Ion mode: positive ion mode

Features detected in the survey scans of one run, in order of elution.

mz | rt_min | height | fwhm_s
233.982 | 5.90 | 3.4e1 | 3
139.035 | 5.91 | 8.4e1 | 4
690.193 | 5.92 | 1.7e1 | 4
527.147 | 5.93 | 2.9e1 | 4
110.016 | 5.94 | 1.8e1 | 3
655.187 | 5.94 | 1.7e1 | 3
1281.461 | 5.94 | 1.4e1 | 5
141.956 | 5.95 | 3.5e1 | 5
801.207 | 5.96 | 1.8e1 | 8
687.180 | 5.98 | 3.8e1 | 5
115.962 | 6.00 | 1.9e1 | 24
158.001 | 6.00 | 1.7e1 | 13
799.263 | 6.00 | 1.4e1 | 4
112.011 | 6.02 | 2.3e1 | 4
186.953 | 6.03 | 4.1e1 | 6
169.977 | 6.03 | 1.8e1 | 12
719.196 | 6.03 | 1.5e1 | 5
112.956 | 6.05 | 1.8e1 | 2
100.508 | 6.05 | 1.5e1 | 7
775.199 | 6.05 | 5.3e1 | 5
111.979 | 6.05 | 2.6e1 | 14
353.089 | 6.06 | 2.4e1 | 5
433.232 | 6.06 | 2.2e1 | 3
271.181 | 6.06 | 1.7e1 | 4
827.268 | 6.08 | 5.9e1 | 2
497.144 | 6.08 | 2.5e1 | 3
128.949 | 6.10 | 6.2e1 | 20
493.143 | 6.10 | 1.8e1 | 5
671.187 | 6.11 | 5.7e1 | 6
761.191 | 6.11 | 3.2e1 | 4
141.962 | 6.11 | 3.4e1 | 4
630.105 | 6.13 | 1.5e1 | 4
100.508 | 6.14 | 1.6e1 | 4
691.199 | 6.16 | 3.3e1 | 4
158.000 | 6.17 | 1.4e1 | 6
643.150 | 6.22 | 2.8e1 | 3
557.160 | 6.23 | 7.7e1 | 6
186.952 | 6.23 | 3.9e1 | 16
823.308 | 6.23 | 2.4e1 | 3
557.152 | 6.24 | 6.7e1 | 4
111.984 | 6.24 | 2.0e1 | 5
169.976 | 6.24 | 1.4e1 | 10
801.217 | 6.25 | 2.8e1 | 3
111.977 | 6.26 | 1.8e1 | 7
316.153 | 6.29 | 3.2e1 | 3
471.218 | 6.29 | 1.6e1 | 4
161.130 | 6.31 | 6.1e1 | 5
433.139 | 6.31 | 2.0e1 | 4
112.952 | 6.31 | 1.7e1 | 4
128.947 | 6.32 | 4.6e1 | 4
431.131 | 6.33 | 7.8e1 | 6
683.356 | 6.33 | 3.0e1 | 5
481.308 | 6.33 | 7.5e1 | 5
197.151 | 6.34 | 4.3e1 | 4
257.223 | 6.34 | 2.9e1 | 4
613.161 | 6.34 | 2.9e1 | 6
439.099 | 6.34 | 2.0e1 | 3
130.967 | 6.35 | 5.0e1 | 4
669.177 | 6.35 | 5.0e1 | 6
111.983 | 6.35 | 2.2e1 | 5
344.195 | 6.36 | 2.3e1 | 3
447.217 | 6.37 | 5.3e1 | 5
810.264 | 6.39 | 8.5e1 | 5
965.271 | 6.39 | 1.9e1 | 3
255.208 | 6.40 | 6.2e1 | 5
778.226 | 6.40 | 5.9e1 | 6
1580.431 | 6.40 | 5.8e1 | 3
817.187 | 6.40 | 5.5e1 | 5
600.323 | 6.40 | 3.8e1 | 5
521.274 | 6.40 | 2.7e1 | 4
760.218 | 6.40 | 2.7e1 | 3
874.159 | 6.41 | 6.6e1 | 6
177.050 | 6.41 | 3.5e1 | 6
409.090 | 6.41 | 1.5e1 | 4
556.142 | 6.42 | 5.4e1 | 5
759.206 | 6.43 | 1.4e1 | 5
269.137 | 6.47 | 3.2e1 | 3
166.081 | 6.47 | 2.4e1 | 4
112.013 | 6.47 | 2.4e1 | 6
419.090 | 6.48 | 7.6e1 | 4
115.962 | 6.54 | 1.8e1 | 20
791.235 | 6.55 | 2.0e1 | 4
186.954 | 6.55 | 5.4e1 | 28
130.962 | 6.56 | 6.5e1 | 4
141.956 | 6.56 | 4.0e1 | 16
111.982 | 6.56 | 2.2e1 | 7
145.932 | 6.58 | 1.8e1 | 6
171.990 | 6.58 | 1.4e1 | 4
1461.572 | 6.60 | 2.1e1 | 5
110.015 | 6.60 | 2.0e1 | 8
800.277 | 6.60 | 5.0e1 | 7
764.397 | 6.61 | 3.9e1 | 5
769.340 | 6.61 | 3.8e1 | 4
729.359 | 6.61 | 3.5e1 | 5
801.266 | 6.61 | 3.4e1 | 5
567.306 | 6.62 | 5.7e1 | 6
315.222 | 6.62 | 4.6e1 | 5
154.982 | 6.62 | 1.6e1 | 4
112.015 | 6.64 | 2.8e1 | 9
301.244 | 6.66 | 4.1e1 | 4
157.998 | 6.69 | 1.7e1 | 10
112.013 | 6.73 | 3.5e1 | 43
130.964 | 6.74 | 6.8e1 | 104
128.949 | 6.75 | 6.7e1 | 14
557.146 | 6.76 | 2.8e1 | 3
821.229 | 6.76 | 1.5e1 | 4
285.166 | 6.79 | 6.5e1 | 6
169.979 | 6.81 | 1.8e1 | 9
128.949 | 6.82 | 6.4e1 | 22
145.922 | 6.84 | 1.5e1 | 6
141.956 | 6.85 | 4.3e1 | 14
186.951 | 6.86 | 5.6e1 | 10
100.506 | 6.86 | 1.8e1 | 31
143.958 | 6.86 | 1.5e1 | 5
169.975 | 6.87 | 1.6e1 | 4
159.956 | 6.91 | 1.6e1 | 4
112.953 | 6.91 | 1.6e1 | 8
415.142 | 6.96 | 2.7e1 | 4
186.956 | 6.97 | 4.6e1 | 7
141.960 | 6.98 | 4.1e1 | 4
112.957 | 6.98 | 1.8e1 | 3
497.131 | 7.01 | 5.0e1 | 3
111.981 | 7.01 | 2.9e1 | 12
315.228 | 7.02 | 1.6e1 | 5
110.016 | 7.04 | 2.3e1 | 27
171.989 | 7.04 | 1.5e1 | 3
601.306 | 7.09 | 2.6e1 | 4
115.963 | 7.09 | 1.7e1 | 7
143.958 | 7.09 | 1.6e1 | 7
528.155 | 7.10 | 6.1e1 | 5
645.276 | 7.12 | 1.4e1 | 5
360.270 | 7.14 | 5.5e1 | 6
177.126 | 7.14 | 3.6e1 | 8
387.145 | 7.15 | 3.3e1 | 3
311.220 | 7.15 | 2.9e1 | 4
559.252 | 7.15 | 2.7e1 | 5
362.130 | 7.15 | 1.6e1 | 4
385.146 | 7.15 | 7.8e1 | 6
149.128 | 7.15 | 6.3e1 | 5
267.061 | 7.15 | 3.8e1 | 7
235.167 | 7.15 | 3.4e1 | 7
695.370 | 7.15 | 2.1e1 | 5
139.988 | 7.15 | 1.5e1 | 2
307.082 | 7.16 | 4.0e1 | 8
213.146 | 7.16 | 3.6e1 | 5
266.056 | 7.17 | 7.2e1 | 7
115.966 | 7.17 | 1.6e1 | 6
661.280 | 7.21 | 3.3e1 | 4
425.183 | 7.25 | 2.1e1 | 5
112.959 | 7.25 | 1.8e1 | 4
145.929 | 7.26 | 2.1e1 | 3
241.881 | 7.27 | 1.8e1 | 5
186.953 | 7.30 | 5.1e1 | 10
154.988 | 7.30 | 2.1e1 | 5
528.152 | 7.32 | 2.8e1 | 4
100.508 | 7.32 | 2.3e1 | 4
139.985 | 7.32 | 1.6e1 | 5
114.965 | 7.36 | 1.6e1 | 9
128.951 | 7.37 | 6.0e1 | 11
110.016 | 7.39 | 2.7e1 | 11
141.956 | 7.41 | 4.3e1 | 28
115.962 | 7.41 | 2.2e1 | 17
269.173 | 7.44 | 1.9e1 | 4
130.964 | 7.45 | 6.6e1 | 21
128.948 | 7.45 | 6.0e1 | 16
141.959 | 7.46 | 4.8e1 | 4
599.163 | 7.47 | 2.2e1 | 7
100.506 | 7.47 | 1.8e1 | 9
145.928 | 7.47 | 1.7e1 | 6
110.015 | 7.48 | 2.2e1 | 12
283.062 | 7.49 | 3.0e1 | 6
323.074 | 7.50 | 6.6e1 | 4
182.976 | 7.50 | 1.6e1 | 4
171.988 | 7.50 | 1.5e1 | 6
211.129 | 7.51 | 3.4e1 | 4
112.013 | 7.51 | 3.3e1 | 12
141.950 | 7.51 | 3.1e1 | 7
147.113 | 7.52 | 7.5e1 | 7
100.508 | 7.53 | 1.6e1 | 5
123.113 | 7.53 | 2.1e1 | 6
141.956 | 7.54 | 4.0e1 | 5
169.980 | 7.54 | 1.5e1 | 4
612.279 | 7.57 | 7.4e1 | 4
157.081 | 7.57 | 1.8e1 | 3
612.290 | 7.58 | 7.9e1 | 3
683.456 | 7.58 | 7.8e1 | 4
213.143 | 7.58 | 6.4e1 | 7
719.394 | 7.58 | 5.6e1 | 6
278.218 | 7.58 | 5.3e1 | 5
159.114 | 7.58 | 4.9e1 | 6
362.288 | 7.58 | 3.9e1 | 5
369.191 | 7.58 | 3.9e1 | 6
267.059 | 7.58 | 3.6e1 | 5
348.270 | 7.58 | 2.7e1 | 5
376.297 | 7.58 | 2.5e1 | 3
387.161 | 7.59 | 7.9e1 | 7
133.098 | 7.59 | 3.2e1 | 4
713.391 | 7.59 | 1.8e1 | 4
1098.546 | 7.59 | 1.8e1 | 4
696.371 | 7.59 | 1.7e1 | 4
